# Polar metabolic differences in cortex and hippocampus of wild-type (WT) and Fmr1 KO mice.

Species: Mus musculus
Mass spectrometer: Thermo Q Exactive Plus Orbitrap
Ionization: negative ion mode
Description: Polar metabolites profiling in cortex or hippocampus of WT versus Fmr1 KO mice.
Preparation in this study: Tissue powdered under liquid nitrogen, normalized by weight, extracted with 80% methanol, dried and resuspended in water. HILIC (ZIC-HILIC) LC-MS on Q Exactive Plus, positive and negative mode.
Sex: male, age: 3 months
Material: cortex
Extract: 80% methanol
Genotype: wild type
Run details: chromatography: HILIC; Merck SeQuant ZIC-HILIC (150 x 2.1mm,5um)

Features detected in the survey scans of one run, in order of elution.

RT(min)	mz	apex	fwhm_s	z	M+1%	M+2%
9.75	546.889	4.0e4	10	-	-	-
9.75	227.165	4.0e4	7	-	-	-
9.76	367.065	4.3e4	14	-	-	-
9.78	420.022	3.3e5	14	1	14	-
9.78	390.901	3.1e5	16	-	-	-
9.78	266.088	1.7e5	18	1	17	-
9.78	319.036	8.1e4	16	-	-	-
9.78	153.091	5.4e4	11	-	-	-
9.78	474.813	4.8e4	23	-	-	-
9.78	237.902	3.6e4	17	1	28	-
9.80	314.906	4.0e5	20	-	-	-
9.80	71.012	3.9e5	7	-	-	-
9.80	412.883	1.5e5	19	-	-	-
9.80	136.948	1.3e5	27	-	-	-
9.80	118.950	1.1e5	27	-	-	-
9.80	364.065	9.9e4	11	1	12	-
9.80	488.878	8.5e4	11	-	-	-
9.80	103.002	7.9e4	19	-	-	-
9.80	381.084	7.7e4	11	-	-	-
9.80	169.097	7.7e4	31	-	-	-
9.80	135.944	7.4e4	23	-	-	-
9.80	514.825	7.0e4	13	-	-	-
9.80	294.928	6.8e4	14	-	-	-
9.80	165.018	6.6e4	14	-	-	-
9.80	230.991	5.4e4	13	-	-	-
9.80	314.893	5.1e4	12	-	-	-
9.80	100.039	5.1e4	6	-	-	-
9.80	255.075	4.9e4	4	-	-	-
9.80	223.056	4.4e4	11	-	-	-
9.80	308.978	4.4e4	11	-	-	-
9.81	412.870	1.0e5	15	-	-	-
9.81	330.880	4.8e4	21	-	-	-
9.82	316.869	3.3e5	14	-	-	-
9.82	109.040	1.7e5	6	-	-	-
9.82	96.999	1.6e5	13	-	-	-
9.82	145.050	1.6e5	26	-	-	-
9.82	83.024	1.3e5	4	-	-	-
9.82	231.098	1.3e5	21	-	-	-
9.82	298.859	1.1e5	14	-	-	-
9.82	398.886	1.0e5	13	-	-	-
